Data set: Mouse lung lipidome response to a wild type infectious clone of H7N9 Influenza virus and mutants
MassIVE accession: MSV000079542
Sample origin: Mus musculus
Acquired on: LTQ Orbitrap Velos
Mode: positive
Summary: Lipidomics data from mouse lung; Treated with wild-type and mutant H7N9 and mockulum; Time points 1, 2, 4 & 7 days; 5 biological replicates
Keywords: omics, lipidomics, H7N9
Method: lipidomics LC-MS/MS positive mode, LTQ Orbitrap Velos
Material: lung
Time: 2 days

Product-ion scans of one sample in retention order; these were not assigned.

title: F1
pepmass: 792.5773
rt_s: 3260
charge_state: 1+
mz_values: [184.0420, 526.4305, 552.3873, 607.6456, 651.5854, 732.6831, 733.6322, 734.6527]
intensity_values: [100, 3, 4, 3, 44, 4, 2, 34]

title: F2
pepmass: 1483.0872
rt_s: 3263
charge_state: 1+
mz_values: [716.7185, 718.6343, 734.5640, 735.7465, 736.7466, 748.5779, 749.6573, 750.6105, 766.6821, 768.5795]
intensity_values: [22, 51, 43, 20, 26, 39, 55, 100, 32, 45]

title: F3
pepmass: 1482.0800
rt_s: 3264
mz_values: [716.5695, 734.6555, 735.6178, 736.7172, 746.6152, 747.6266, 748.6147, 749.6661, 766.5989, 1423.1998]
intensity_values: [12, 61, 85, 48, 38, 100, 100, 12, 10, 17]

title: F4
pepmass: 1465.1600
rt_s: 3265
mz_values: [730.8795, 731.6794, 732.3583, 733.7714, 734.6370, 745.7012, 748.6619, 917.6954, 918.5100]
intensity_values: [2, 56, 2, 2, 76, 3, 8, 100, 3]

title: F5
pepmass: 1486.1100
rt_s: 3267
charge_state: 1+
mz_values: [718.7233, 720.7389, 735.7300, 751.7885, 752.5736, 753.9836, 766.8106, 767.5892, 768.7090, 1119.5890]
intensity_values: [73, 30, 72, 80, 36, 25, 41, 29, 100, 42]

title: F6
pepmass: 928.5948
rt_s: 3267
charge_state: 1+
mz_values: [506.3735, 684.7629, 734.4318, 797.7209, 798.5790, 850.7725, 869.6644, 884.7682, 910.7307, 911.7139]
intensity_values: [25, 30, 38, 34, 25, 28, 72, 30, 100, 37]

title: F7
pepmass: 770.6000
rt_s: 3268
mz_values: [183.9664, 184.9766, 185.9942, 587.6117, 629.5381, 647.4568, 711.4941, 727.5000]
intensity_values: [100, 29, 9, 2, 8, 3, 12, 26]

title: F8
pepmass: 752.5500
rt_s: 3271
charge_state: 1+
mz_values: [364.2024, 365.2189, 366.2076, 388.2749, 389.2428, 390.2592, 391.2266, 392.2193, 611.6713, 734.5519]
intensity_values: [77, 100, 63, 61, 41, 61, 88, 56, 29, 94]

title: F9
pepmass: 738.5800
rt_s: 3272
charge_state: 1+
mz_values: [124.9998, 184.0731, 185.0768, 186.0775, 187.0808, 188.0816]
intensity_values: [4, 100, 44, 49, 12, 2]

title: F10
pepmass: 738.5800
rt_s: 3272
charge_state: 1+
mz_values: [183.9872, 184.9952, 186.0071, 187.0172, 187.9827, 499.3577, 679.5247, 720.5895]
intensity_values: [100, 51, 57, 13, 3, 2, 16, 2]

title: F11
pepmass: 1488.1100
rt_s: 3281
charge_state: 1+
mz_values: [695.6240, 697.5955, 748.6171, 753.8570, 754.6564, 756.6218, 757.7339, 992.8413, 1121.0342, 1122.0651]
intensity_values: [10, 8, 6, 13, 31, 21, 8, 5, 100, 11]

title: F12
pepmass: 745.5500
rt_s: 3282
mz_values: [184.0128, 185.0346, 478.4685, 562.6516, 602.6387, 603.6038, 604.6538, 686.5919, 703.5995, 727.6647]
intensity_values: [100, 18, 12, 22, 4, 4, 19, 80, 6, 5]

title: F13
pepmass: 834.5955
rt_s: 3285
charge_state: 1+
mz_values: [184.0175, 267.9330, 506.3927, 560.2405, 649.5750, 650.6227, 773.5875, 774.5728, 775.5603, 816.4816]
intensity_values: [100, 4, 5, 7, 7, 5, 7, 35, 14, 10]

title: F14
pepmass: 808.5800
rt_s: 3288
mz_values: [183.9833, 184.9680, 623.5651, 625.5289, 685.4906, 747.9136, 748.5770, 749.5266, 750.5686, 790.6107]
intensity_values: [100, 3, 7, 3, 3, 3, 18, 15, 9, 4]

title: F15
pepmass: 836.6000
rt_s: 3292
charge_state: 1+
mz_values: [184.0585, 185.0265, 186.0442, 651.6195, 776.6196]
intensity_values: [100, 16, 3, 12, 2]

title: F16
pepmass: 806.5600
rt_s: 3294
mz_values: [183.9965, 496.3739, 621.6212, 623.5460, 665.5658, 683.5438, 746.4340, 747.5198, 748.4530, 788.5681]
intensity_values: [92, 2, 3, 19, 11, 6, 11, 100, 5, 6]

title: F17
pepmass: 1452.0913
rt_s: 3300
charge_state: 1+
mz_values: [718.6125, 719.6128, 732.6311, 733.7001, 734.6816, 735.6322, 748.6989, 749.7288, 917.9702, 1394.2709]
intensity_values: [77, 100, 12, 11, 57, 56, 12, 13, 7, 7]

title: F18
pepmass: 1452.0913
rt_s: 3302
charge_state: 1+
mz_values: [716.6774, 717.6777, 718.6134, 732.6471, 734.6011, 735.5182, 736.7218, 748.6912, 917.7094, 1393.2426]
intensity_values: [5, 9, 100, 14, 58, 6, 5, 11, 12, 6]

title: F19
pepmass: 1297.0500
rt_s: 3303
mz_values: [544.5970, 564.9083, 736.7500, 770.7111, 1144.3320, 1196.9324, 1237.9250, 1238.8978, 1253.2485, 1279.1671]
intensity_values: [22, 30, 18, 17, 19, 25, 18, 25, 32, 100]

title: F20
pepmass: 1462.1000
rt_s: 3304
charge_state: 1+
mz_values: [545.5004, 669.5845, 697.5619, 728.6978, 745.8179, 750.5623, 756.6956, 884.8044, 885.7574, 1375.3419]
intensity_values: [22, 20, 17, 100, 15, 25, 85, 25, 16, 24]

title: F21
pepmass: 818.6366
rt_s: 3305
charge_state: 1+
mz_values: [184.0513, 552.4648, 633.6934, 677.6184, 758.5570, 759.6133, 760.6438, 800.7920, 801.7031]
intensity_values: [26, 2, 10, 43, 8, 17, 100, 10, 3]

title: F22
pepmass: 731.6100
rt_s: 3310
mz_values: [184.0109, 237.0521, 238.0356, 590.5922, 681.3668, 682.2516, 713.6342]
intensity_values: [86, 9, 5, 2, 6, 100, 14]

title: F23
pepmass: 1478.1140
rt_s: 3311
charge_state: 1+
mz_values: [718.6254, 734.6027, 735.6028, 743.7024, 744.6449, 748.6591, 758.6641, 760.6294, 917.7346, 1419.2363]
intensity_values: [14, 57, 5, 5, 100, 12, 12, 13, 7, 9]

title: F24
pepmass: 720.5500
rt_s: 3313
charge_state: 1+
mz_values: [184.0281, 551.5671, 577.6051, 578.6002, 579.5856, 596.7190]
intensity_values: [31, 34, 9, 15, 100, 3]

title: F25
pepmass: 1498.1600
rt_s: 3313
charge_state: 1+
mz_values: [124.9998, 184.0731, 185.0768, 186.0775]
intensity_values: [5, 100, 21, 11]

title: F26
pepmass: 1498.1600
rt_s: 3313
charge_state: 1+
mz_values: [734.5913, 735.6162, 736.6069, 737.6140, 738.6963, 760.6173, 761.6274, 762.6401, 763.6116, 764.5981]
intensity_values: [26, 73, 98, 66, 24, 24, 76, 100, 74, 31]

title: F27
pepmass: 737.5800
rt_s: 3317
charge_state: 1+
mz_values: [124.9997, 184.0731, 185.0767, 186.0774, 187.0809]
intensity_values: [3, 100, 36, 30, 4]

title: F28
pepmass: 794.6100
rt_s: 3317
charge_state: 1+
mz_values: [184.0499, 651.6556, 652.6475, 653.5933, 654.4106]
intensity_values: [18, 5, 13, 100, 2]

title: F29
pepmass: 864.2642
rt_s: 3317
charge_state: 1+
mz_values: [104.1070, 146.9817, 184.0729, 185.0760, 237.0789, 355.0687, 359.0260, 577.5197, 599.4992, 723.4878]
intensity_values: [33, 19, 100, 10, 16, 26, 7, 7, 28, 12]

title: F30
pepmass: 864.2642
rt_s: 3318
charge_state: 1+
mz_values: [280.9927, 355.0309, 371.0402, 429.0551, 445.0690, 503.0708, 577.0664, 782.5928, 815.1376, 829.2131]
intensity_values: [15, 97, 18, 27, 25, 32, 19, 25, 100, 30]

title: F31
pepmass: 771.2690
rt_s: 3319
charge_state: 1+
mz_values: [184.0125, 630.8086, 631.6091, 649.7257, 673.6666, 674.6014, 712.5919, 713.5323, 728.6183, 729.5378]
intensity_values: [70, 12, 19, 7, 23, 13, 13, 100, 11, 85]

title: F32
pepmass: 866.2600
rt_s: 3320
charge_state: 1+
mz_values: [355.1763, 356.0207, 357.0326, 431.0869, 447.1211, 503.2262, 505.1782, 579.1573, 817.1445, 831.2273]
intensity_values: [45, 17, 28, 9, 9, 9, 18, 10, 100, 31]

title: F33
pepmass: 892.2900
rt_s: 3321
mz_values: [281.0421, 341.0311, 355.0502, 371.1784, 429.0973, 445.1538, 503.1336, 577.1357, 815.3577, 829.3712]
intensity_values: [18, 14, 100, 17, 25, 24, 33, 16, 40, 16]

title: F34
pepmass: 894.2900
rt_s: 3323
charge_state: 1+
mz_values: [355.0742, 356.0749, 357.0345, 371.0922, 446.3290, 447.2535, 503.1984, 505.1735, 817.1077, 831.3391]
intensity_values: [100, 60, 59, 38, 18, 36, 25, 26, 92, 36]

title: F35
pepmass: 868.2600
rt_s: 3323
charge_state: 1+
mz_values: [354.9972, 356.0491, 357.0554, 358.0972, 359.0839, 447.2061, 505.1365, 579.2056, 819.0774, 833.1479]
intensity_values: [18, 23, 38, 13, 10, 11, 9, 9, 100, 23]

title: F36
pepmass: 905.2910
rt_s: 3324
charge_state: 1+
mz_values: [606.2910, 636.5264, 638.0901, 698.0293, 844.7118, 845.7891, 860.5984, 862.3710, 886.7024, 887.6552]
intensity_values: [26, 24, 33, 23, 31, 24, 52, 25, 100, 79]

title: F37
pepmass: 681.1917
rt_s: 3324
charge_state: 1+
mz_values: [162.9767, 207.0016, 237.0470, 281.0849, 311.1017, 385.1079, 429.1050, 459.1653]
intensity_values: [11, 7, 100, 3, 12, 11, 2, 10]

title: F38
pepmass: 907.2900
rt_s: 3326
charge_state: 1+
mz_values: [429.1375, 430.1898, 724.6101, 843.5504, 847.6544, 848.4851, 871.5208, 888.7592, 889.7137, 890.7443]
intensity_values: [47, 35, 41, 35, 60, 67, 30, 100, 63, 42]

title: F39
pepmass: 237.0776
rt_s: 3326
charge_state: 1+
mz_values: [116.9681, 134.9786, 195.0360, 207.0318, 207.0687, 223.0636, 237.0793]
intensity_values: [17, 1, 12, 1, 2, 10, 100]

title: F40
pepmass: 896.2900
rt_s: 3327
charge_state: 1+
mz_values: [355.0074, 356.1290, 357.0101, 358.0190, 431.0446, 505.2231, 818.4110, 819.2477, 833.2902, 878.5537]
intensity_values: [55, 48, 100, 32, 35, 35, 28, 95, 40, 53]

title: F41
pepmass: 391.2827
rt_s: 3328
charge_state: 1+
mz_values: [71.1005, 113.0855, 148.9943, 166.9699, 261.0172, 279.1628, 292.3020, 293.3213, 373.3072]
intensity_values: [9, 35, 100, 18, 19, 91, 5, 11, 8]

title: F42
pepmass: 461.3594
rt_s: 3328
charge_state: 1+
mz_values: [90.9131, 111.8887, 137.9990, 144.8820, 149.0232, 237.0778, 239.0751, 280.2694, 384.0682, 450.2347]
intensity_values: [2, 3, 3, 3, 100, 12, 6, 2, 3, 3]

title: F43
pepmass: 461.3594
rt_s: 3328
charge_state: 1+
mz_values: [99.0720, 140.9886, 148.9357, 155.0529, 289.0373, 303.0303, 307.1159, 321.1403, 443.2536, 461.3633]
intensity_values: [31, 64, 11, 51, 100, 75, 36, 30, 15, 8]

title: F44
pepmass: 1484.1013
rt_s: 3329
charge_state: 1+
mz_values: [734.7517, 735.5869, 736.6025, 747.7039, 749.5122, 750.7495, 751.6580, 764.6749, 1341.2729, 1467.5809]
intensity_values: [43, 33, 17, 13, 18, 57, 100, 22, 13, 25]

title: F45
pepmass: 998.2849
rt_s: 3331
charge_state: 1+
mz_values: [281.1294, 355.1167, 371.1452, 429.2973, 430.2013, 445.1694, 503.1711, 504.2718, 726.0690, 964.1982]
intensity_values: [7, 15, 9, 31, 11, 12, 28, 15, 8, 100]

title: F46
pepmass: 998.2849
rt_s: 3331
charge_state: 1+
mz_values: [267.0599, 281.0824, 355.2252, 371.1703, 429.2204, 503.2103, 725.2905, 961.9258, 963.3269, 980.9879]
intensity_values: [15, 24, 37, 18, 45, 28, 9, 11, 100, 9]

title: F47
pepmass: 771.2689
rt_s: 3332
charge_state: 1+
mz_values: [184.0056, 185.0560, 628.7498, 629.5913, 630.5714, 673.6304, 711.5752, 712.5087, 727.5406, 728.4985]
intensity_values: [100, 9, 7, 32, 18, 15, 5, 9, 13, 9]

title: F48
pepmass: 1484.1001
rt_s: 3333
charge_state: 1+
mz_values: [734.7323, 736.6838, 748.5911, 749.7228, 750.6641, 764.6183, 776.6254, 931.9447, 932.5814, 1301.3000]
intensity_values: [42, 14, 16, 53, 100, 10, 10, 16, 9, 10]

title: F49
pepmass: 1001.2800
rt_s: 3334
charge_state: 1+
mz_values: [429.1413, 430.3300, 506.1021, 760.7308, 930.9408, 942.8290, 965.7834, 966.4045, 982.9930, 983.8638]
intensity_values: [26, 30, 21, 78, 19, 56, 51, 51, 100, 74]

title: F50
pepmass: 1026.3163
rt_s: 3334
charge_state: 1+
mz_values: [281.1602, 341.0743, 355.1512, 356.1287, 371.2100, 429.2397, 430.2555, 503.2147, 504.2241, 964.3461]
intensity_values: [30, 28, 51, 48, 33, 61, 61, 100, 34, 80]

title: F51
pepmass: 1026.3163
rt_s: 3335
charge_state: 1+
mz_values: [266.9596, 281.0608, 341.1118, 355.1526, 371.0904, 429.1713, 445.1608, 503.1388, 519.1290, 963.2668]
intensity_values: [15, 53, 37, 72, 35, 100, 30, 97, 20, 54]

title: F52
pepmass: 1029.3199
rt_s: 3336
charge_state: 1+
mz_values: [281.0165, 355.0544, 356.0616, 429.1011, 430.0989, 431.0459, 503.1292, 504.0710, 505.1278, 966.2040]
intensity_values: [58, 52, 81, 66, 86, 96, 58, 54, 83, 100]

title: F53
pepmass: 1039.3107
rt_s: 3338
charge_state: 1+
mz_values: [224.2353, 649.4184, 702.7573, 756.6324, 833.9777, 855.0657, 900.9718, 909.6667, 1009.1172, 1021.6191]
intensity_values: [15, 17, 16, 15, 14, 25, 18, 15, 33, 100]

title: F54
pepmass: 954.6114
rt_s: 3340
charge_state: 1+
mz_values: [371.0306, 564.6959, 603.4642, 710.6639, 756.5664, 835.5847, 867.8026, 894.7184, 895.8080, 936.9862]
intensity_values: [37, 37, 33, 51, 47, 34, 39, 38, 76, 100]

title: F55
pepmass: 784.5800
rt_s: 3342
mz_values: [184.0111, 599.5566, 600.5691, 601.5421, 723.6709, 724.5922, 725.5342]
intensity_values: [33, 3, 14, 9, 9, 100, 57]

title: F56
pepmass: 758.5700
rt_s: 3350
mz_values: [183.9560, 184.8554, 574.6116, 575.5173, 577.5446, 697.5763, 698.5050, 699.5084, 740.5995]
intensity_values: [100, 4, 4, 5, 2, 3, 33, 40, 4]

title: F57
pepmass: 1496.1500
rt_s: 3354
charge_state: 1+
mz_values: [734.6121, 735.6045, 736.5892, 749.6165, 750.6929, 760.5897, 761.6001, 762.5979, 775.6399, 1437.2108]
intensity_values: [55, 88, 48, 13, 10, 50, 100, 57, 16, 13]

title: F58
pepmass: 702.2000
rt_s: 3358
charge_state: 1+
mz_values: [223.0631, 237.0790, 238.0794, 239.0757, 311.0978]
intensity_values: [4, 100, 26, 36, 2]

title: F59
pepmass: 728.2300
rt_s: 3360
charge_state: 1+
mz_values: [363.2637, 364.2764, 365.2433, 366.2158, 390.2703, 586.5885, 587.5808, 669.4839, 709.5547, 710.5902]
intensity_values: [20, 100, 68, 15, 9, 10, 50, 18, 32, 11]

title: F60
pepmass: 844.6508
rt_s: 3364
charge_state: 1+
mz_values: [183.9865, 185.0049, 562.3687, 659.6992, 703.6088, 704.6672, 784.5986, 785.5555, 786.5972, 826.6848]
intensity_values: [26, 4, 4, 56, 100, 4, 7, 27, 19, 30]

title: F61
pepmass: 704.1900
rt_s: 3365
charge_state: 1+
mz_values: [184.0731, 185.0763, 237.0790, 238.0799, 239.0756, 240.0773, 241.0728, 311.1002, 361.0310, 688.9952]
intensity_values: [100, 4, 89, 47, 71, 13, 6, 4, 3, 3]

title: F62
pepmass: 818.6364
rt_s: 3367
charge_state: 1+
mz_values: [184.0111, 633.6079, 677.6792, 759.6997, 760.6222, 775.6646, 800.6733]
intensity_values: [10, 7, 30, 5, 100, 5, 2]

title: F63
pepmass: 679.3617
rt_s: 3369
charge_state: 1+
mz_values: [104.1080, 184.0732, 185.0766, 399.9556, 493.2470, 495.2690, 511.2544, 549.3125, 605.3795, 661.4395]
intensity_values: [3, 100, 9, 4, 4, 6, 5, 18, 17, 7]

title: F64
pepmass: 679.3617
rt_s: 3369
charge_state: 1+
mz_values: [183.9879, 309.3054, 607.4520, 620.5194, 623.4830, 633.6387, 634.6238, 660.6163, 661.5554, 662.6130]
intensity_values: [35, 5, 5, 5, 25, 27, 19, 15, 100, 6]

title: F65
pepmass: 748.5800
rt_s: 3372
mz_values: [184.0419, 266.2479, 364.2498, 365.0975, 385.2609, 607.6483, 650.5868, 705.5468, 730.5511]
intensity_values: [100, 2, 73, 2, 29, 8, 6, 9, 14]

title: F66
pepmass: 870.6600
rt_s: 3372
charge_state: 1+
mz_values: [184.0392, 586.2920, 685.6407, 729.6107, 810.4729, 811.6746, 812.7223, 834.5621, 852.6910, 853.7500]
intensity_values: [29, 14, 93, 100, 16, 37, 70, 15, 51, 11]

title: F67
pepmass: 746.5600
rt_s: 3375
mz_values: [183.9971, 577.5276, 603.6064, 604.6132, 605.5553, 606.4171, 703.4943]
intensity_values: [24, 4, 9, 13, 100, 2, 9]

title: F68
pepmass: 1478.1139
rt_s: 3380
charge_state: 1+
mz_values: [718.6917, 732.6794, 734.6017, 744.7571, 745.7461, 748.8834, 758.4973, 760.6758, 1419.2122, 1460.2786]
intensity_values: [64, 8, 68, 100, 13, 10, 7, 42, 19, 8]

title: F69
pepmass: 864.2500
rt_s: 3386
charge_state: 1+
mz_values: [184.0583, 185.0255, 355.1084, 371.0761, 445.1698, 782.6395, 804.6129, 805.6589, 815.2466, 846.6523]
intensity_values: [100, 15, 42, 17, 17, 78, 14, 24, 36, 15]

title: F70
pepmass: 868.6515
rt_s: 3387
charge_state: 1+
mz_values: [184.0896, 564.3040, 584.1848, 683.6613, 685.6586, 783.7903, 808.7397, 809.6439, 810.6310, 850.6393]
intensity_values: [3, 9, 10, 40, 4, 8, 12, 15, 100, 15]

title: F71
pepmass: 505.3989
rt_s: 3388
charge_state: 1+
mz_values: [109.0999, 124.9995, 163.0160, 184.0748, 243.7570, 266.2845, 353.0279, 446.2846, 447.2853, 487.6960]
intensity_values: [34, 47, 38, 47, 32, 37, 36, 38, 100, 33]

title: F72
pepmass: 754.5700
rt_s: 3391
mz_values: [146.9817, 184.0730, 364.2612, 365.2642, 389.3047, 390.3083, 391.3112, 549.4843, 571.4691, 695.4474]
intensity_values: [25, 11, 14, 18, 47, 100, 73, 10, 31, 14]

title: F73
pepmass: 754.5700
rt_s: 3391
mz_values: [364.2563, 365.2406, 366.2191, 389.2962, 390.2845, 391.2591, 571.5596, 613.5690, 695.4840, 736.5852]
intensity_values: [74, 100, 52, 22, 48, 36, 3, 29, 18, 36]

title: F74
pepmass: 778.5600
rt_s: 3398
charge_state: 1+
mz_values: [385.3042, 386.3030, 387.2848, 389.3322, 390.3021, 392.3222, 393.3077, 394.2825, 637.5986, 760.6271]
intensity_values: [20, 35, 23, 19, 50, 74, 100, 50, 27, 47]

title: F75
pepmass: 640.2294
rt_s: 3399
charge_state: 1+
mz_values: [207.0011, 237.0317, 283.2683, 311.0786, 355.0887, 371.0803, 385.1233, 459.1206, 533.2200, 622.6080]
intensity_values: [3, 100, 4, 23, 4, 15, 7, 5, 4, 3]

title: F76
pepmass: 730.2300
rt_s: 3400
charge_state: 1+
mz_values: [184.0005, 237.0380, 588.6624, 589.6040, 670.6635, 671.6305, 680.3254, 681.2188, 711.7213, 712.6887]
intensity_values: [52, 15, 18, 29, 17, 8, 5, 100, 6, 12]

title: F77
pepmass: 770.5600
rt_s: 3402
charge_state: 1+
mz_values: [184.0066, 627.6426, 628.7776, 629.5814, 630.3442, 711.5377]
intensity_values: [24, 6, 17, 100, 4, 10]

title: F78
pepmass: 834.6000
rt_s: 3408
mz_values: [183.9745, 649.5791, 650.5282, 651.5509, 711.5426, 773.5894, 774.5685, 775.5529, 776.5903, 816.4855]
intensity_values: [54, 9, 14, 10, 3, 9, 100, 56, 21, 5]

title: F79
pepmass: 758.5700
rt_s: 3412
mz_values: [183.9872, 294.2766, 296.2444, 574.5035, 575.5087, 603.5662, 617.5768, 697.5795, 698.5121, 699.4995]
intensity_values: [100, 28, 3, 6, 4, 3, 10, 6, 54, 29]

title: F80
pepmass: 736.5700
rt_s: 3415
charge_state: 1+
mz_values: [124.9997, 184.0730, 185.0767, 186.0774]
intensity_values: [3, 100, 25, 11]

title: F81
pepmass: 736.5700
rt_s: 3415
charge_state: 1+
mz_values: [184.0214, 185.0209, 186.0100]
intensity_values: [100, 31, 14]

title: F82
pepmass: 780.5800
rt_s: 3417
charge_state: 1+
mz_values: [95.0859, 104.1070, 146.9816, 184.0731, 389.3056, 390.3082, 391.3109, 575.5020, 597.4831, 721.4670]
intensity_values: [4, 9, 18, 100, 10, 22, 14, 8, 15, 3]

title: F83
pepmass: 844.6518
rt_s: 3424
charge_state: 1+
mz_values: [184.0830, 659.7306, 661.6535, 682.8070, 703.6189, 785.5903, 786.7904, 801.6501, 826.7212, 827.6931]
intensity_values: [13, 79, 12, 15, 37, 23, 100, 9, 33, 7]

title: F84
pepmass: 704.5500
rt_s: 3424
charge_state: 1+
mz_values: [339.2798, 340.2966, 341.3093, 364.2627, 365.2789, 366.2541, 390.2945, 391.3129, 392.3320, 686.5897]
intensity_values: [16, 26, 18, 68, 100, 58, 10, 19, 13, 39]

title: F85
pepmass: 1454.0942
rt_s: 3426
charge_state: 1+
mz_values: [718.6172, 719.6068, 720.7327, 733.9991, 734.7180, 735.6938, 736.6787, 749.7670, 1395.1890, 1436.2086]
intensity_values: [45, 89, 67, 19, 100, 53, 36, 20, 25, 17]

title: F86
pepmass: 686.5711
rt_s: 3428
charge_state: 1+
mz_values: [184.0733, 266.2841, 267.2875, 268.2906, 292.2995, 293.3031, 343.0168, 357.0669, 359.0293, 361.0281]
intensity_values: [5, 100, 96, 12, 9, 8, 3, 3, 5, 4]

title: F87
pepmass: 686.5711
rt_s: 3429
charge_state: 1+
mz_values: [237.0014, 266.2314, 267.2339, 355.0986, 429.1171, 430.0768, 431.0729, 523.5695, 668.6403, 669.5413]
intensity_values: [53, 95, 93, 25, 60, 35, 100, 26, 57, 29]

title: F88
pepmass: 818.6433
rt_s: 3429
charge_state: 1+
mz_values: [184.0423, 550.4030, 633.6595, 676.6194, 677.6140, 758.6030, 759.6249, 760.6635, 774.6136, 775.6038]
intensity_values: [100, 14, 39, 15, 40, 30, 33, 23, 18, 19]

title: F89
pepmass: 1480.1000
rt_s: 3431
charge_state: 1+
mz_values: [718.6084, 719.6810, 720.6971, 732.8420, 746.6549, 756.5825, 760.5575, 761.6965, 762.7032, 917.6925]
intensity_values: [47, 79, 60, 43, 55, 48, 66, 100, 92, 23]

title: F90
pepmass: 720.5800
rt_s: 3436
mz_values: [184.0380, 184.9762, 185.9797, 478.3590, 479.3344, 480.3812, 579.5200]
intensity_values: [100, 24, 12, 2, 4, 4, 4]

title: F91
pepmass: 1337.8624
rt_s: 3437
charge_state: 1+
mz_values: [614.6115, 751.6836, 809.8954, 915.9968, 971.8306, 1101.0453, 1133.8861, 1280.0588, 1319.1205, 1320.7665]
intensity_values: [54, 52, 100, 53, 88, 60, 81, 56, 69, 89]

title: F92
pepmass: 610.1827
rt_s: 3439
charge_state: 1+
mz_values: [149.0449, 221.0842, 239.0948, 266.9991, 281.0513, 285.0097, 299.0619, 344.9763, 355.0699, 400.9849]
intensity_values: [48, 59, 28, 19, 35, 100, 44, 16, 98, 28]

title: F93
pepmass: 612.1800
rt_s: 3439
mz_values: [149.0447, 221.0841, 239.0946, 281.0511, 285.0094, 299.0616, 355.0697, 356.0705, 357.0675, 417.0345]
intensity_values: [17, 28, 12, 11, 14, 14, 66, 42, 100, 13]

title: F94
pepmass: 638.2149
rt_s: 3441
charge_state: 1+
mz_values: [283.2088, 311.2181, 355.1064, 429.0725, 519.2016, 581.2659, 582.3064, 592.8564, 593.5415, 621.2797]
intensity_values: [65, 48, 44, 71, 100, 100, 52, 51, 45, 71]

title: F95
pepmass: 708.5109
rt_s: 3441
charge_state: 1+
mz_values: [184.0729, 439.2024, 495.2652, 551.3271, 607.3899, 663.4521]
intensity_values: [7, 5, 74, 100, 58, 12]

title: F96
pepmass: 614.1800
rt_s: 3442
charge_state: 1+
mz_values: [149.0448, 221.0838, 223.0807, 285.0094, 286.0097, 287.0064, 301.0586, 357.0673, 358.0681, 359.0652]
intensity_values: [63, 48, 49, 45, 39, 100, 44, 89, 41, 51]

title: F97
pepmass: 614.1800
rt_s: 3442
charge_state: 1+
mz_values: [223.0433, 283.0699, 355.0916, 356.1032, 357.0827, 358.0736, 359.0842, 373.1480, 581.1208, 597.1572]
intensity_values: [4, 6, 20, 28, 100, 49, 67, 5, 11, 7]

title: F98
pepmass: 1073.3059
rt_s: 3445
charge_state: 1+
mz_values: [281.1650, 355.0363, 356.1381, 371.2164, 429.0630, 430.2411, 431.1802, 503.1383, 1038.7797, 1039.4374]
intensity_values: [14, 34, 15, 11, 23, 12, 10, 15, 49, 100]

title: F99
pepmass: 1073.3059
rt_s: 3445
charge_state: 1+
mz_values: [355.0096, 356.0428, 429.0328, 430.0961, 445.1252, 446.1233, 503.1667, 504.1332, 1036.9546, 1038.2013]
intensity_values: [26, 22, 21, 17, 9, 9, 17, 14, 9, 100]

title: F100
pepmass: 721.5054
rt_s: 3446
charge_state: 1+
mz_values: [170.9570, 184.0732, 185.0769, 186.0779, 201.0408, 278.7385, 283.0276, 373.7025, 611.1974, 697.1814]
intensity_values: [4, 100, 31, 29, 5, 5, 5, 5, 6, 5]

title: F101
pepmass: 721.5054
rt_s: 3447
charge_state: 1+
mz_values: [184.0240, 185.1163, 186.0568, 364.3803, 598.6593, 659.6901, 662.5862, 663.5134, 677.5815, 679.6213]
intensity_values: [100, 25, 40, 11, 12, 11, 11, 91, 22, 22]

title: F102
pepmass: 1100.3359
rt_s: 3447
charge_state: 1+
mz_values: [280.9892, 341.0309, 355.0170, 356.0760, 370.9971, 429.0656, 430.0861, 445.1564, 504.2642, 1038.3696]
intensity_values: [32, 43, 100, 37, 27, 87, 54, 33, 41, 75]

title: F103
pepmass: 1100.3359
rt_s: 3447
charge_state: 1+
mz_values: [267.0630, 281.0026, 341.0522, 355.0474, 371.0456, 429.0704, 445.1716, 503.1451, 577.1695, 1037.1932]
intensity_values: [15, 27, 17, 100, 10, 61, 27, 41, 9, 25]

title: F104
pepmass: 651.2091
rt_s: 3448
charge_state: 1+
mz_values: [181.1153, 211.1539, 341.3307, 383.3674, 395.4052, 590.7842, 591.8392, 606.5832, 632.6608, 633.6260]
intensity_values: [22, 22, 100, 19, 18, 23, 32, 22, 70, 95]

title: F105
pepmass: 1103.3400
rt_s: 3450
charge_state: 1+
mz_values: [281.0561, 355.1653, 356.0664, 358.0147, 371.1219, 372.0566, 429.0386, 430.1957, 506.2274, 1040.3402]
intensity_values: [68, 47, 100, 37, 56, 39, 48, 64, 50, 53]

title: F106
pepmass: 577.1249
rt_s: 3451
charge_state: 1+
mz_values: [221.0892, 264.2927, 265.2291, 281.0658, 355.0905, 415.1019, 489.1172, 517.7661, 558.6928, 559.5802]
intensity_values: [53, 70, 57, 41, 100, 51, 22, 11, 67, 70]

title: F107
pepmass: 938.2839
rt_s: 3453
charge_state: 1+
mz_values: [267.1595, 281.0900, 341.1171, 355.1330, 429.1472, 445.2711, 503.1291, 887.2771, 889.2670, 903.3909]
intensity_values: [11, 15, 10, 63, 100, 17, 9, 6, 47, 39]

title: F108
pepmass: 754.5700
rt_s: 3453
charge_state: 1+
mz_values: [361.3130, 362.2823, 363.2808, 364.2535, 365.3062, 392.3183, 393.2993, 394.3188, 613.5751, 736.5870]
intensity_values: [14, 25, 18, 9, 12, 63, 100, 60, 92, 34]

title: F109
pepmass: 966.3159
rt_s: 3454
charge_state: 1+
mz_values: [281.0681, 341.0641, 355.0497, 371.1512, 429.0739, 429.7571, 445.1613, 503.2161, 889.2122, 903.3513]
intensity_values: [11, 17, 59, 15, 100, 7, 25, 12, 42, 15]

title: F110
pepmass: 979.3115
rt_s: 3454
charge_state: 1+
mz_values: [297.2020, 353.1501, 640.0861, 712.2108, 772.2179, 833.7274, 875.9050, 930.9109, 960.8068, 961.9080]
intensity_values: [38, 42, 28, 44, 29, 32, 30, 29, 52, 100]

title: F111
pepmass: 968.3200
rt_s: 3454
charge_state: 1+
mz_values: [281.0658, 341.0132, 355.1416, 356.1356, 373.1284, 429.1552, 430.1723, 431.1215, 891.3282, 905.4102]
intensity_values: [26, 33, 56, 32, 27, 100, 83, 92, 71, 34]

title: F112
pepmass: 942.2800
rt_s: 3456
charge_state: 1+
mz_values: [355.1797, 356.0620, 430.1490, 431.1794, 432.1681, 433.1703, 506.1989, 893.2203, 907.3040, 924.5728]
intensity_values: [16, 27, 25, 58, 15, 16, 14, 100, 93, 18]

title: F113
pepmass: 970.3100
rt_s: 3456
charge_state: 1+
mz_values: [355.1221, 357.0839, 429.1869, 430.2057, 431.0848, 432.2714, 433.1777, 808.7476, 893.3098, 907.3927]
intensity_values: [36, 39, 26, 43, 100, 55, 29, 23, 76, 32]

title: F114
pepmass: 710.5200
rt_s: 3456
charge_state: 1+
mz_values: [292.2996, 495.2658, 496.2686, 497.2718, 551.3275, 552.3311, 553.3342, 608.3936, 609.3967, 665.4590]
intensity_values: [18, 12, 52, 59, 8, 58, 100, 21, 69, 17]

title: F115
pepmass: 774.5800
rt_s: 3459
mz_values: [184.0129, 237.0307, 390.2698, 414.2617, 481.2588, 633.5745, 651.5722, 731.5436, 732.5085, 756.5955]
intensity_values: [34, 8, 5, 7, 3, 16, 8, 100, 4, 2]

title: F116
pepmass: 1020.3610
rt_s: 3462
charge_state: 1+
mz_values: [678.6675, 806.6772, 814.9882, 849.4612, 859.0330, 956.8264, 984.0453, 1001.1565, 1001.9446, 1002.9336]
intensity_values: [42, 31, 33, 28, 30, 50, 52, 27, 55, 100]

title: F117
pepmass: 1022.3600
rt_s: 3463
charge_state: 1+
mz_values: [501.6091, 767.7906, 879.8835, 931.1067, 962.4952, 966.5375, 973.5742, 1003.9838, 1004.8748, 1005.7186]
intensity_values: [37, 38, 32, 34, 46, 53, 59, 100, 44, 52]

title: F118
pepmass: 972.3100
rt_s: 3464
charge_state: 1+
mz_values: [283.1570, 355.1431, 356.1580, 357.1579, 359.0842, 431.1548, 433.2443, 506.1241, 891.7500, 909.5356]
intensity_values: [50, 70, 79, 50, 63, 100, 80, 39, 46, 94]
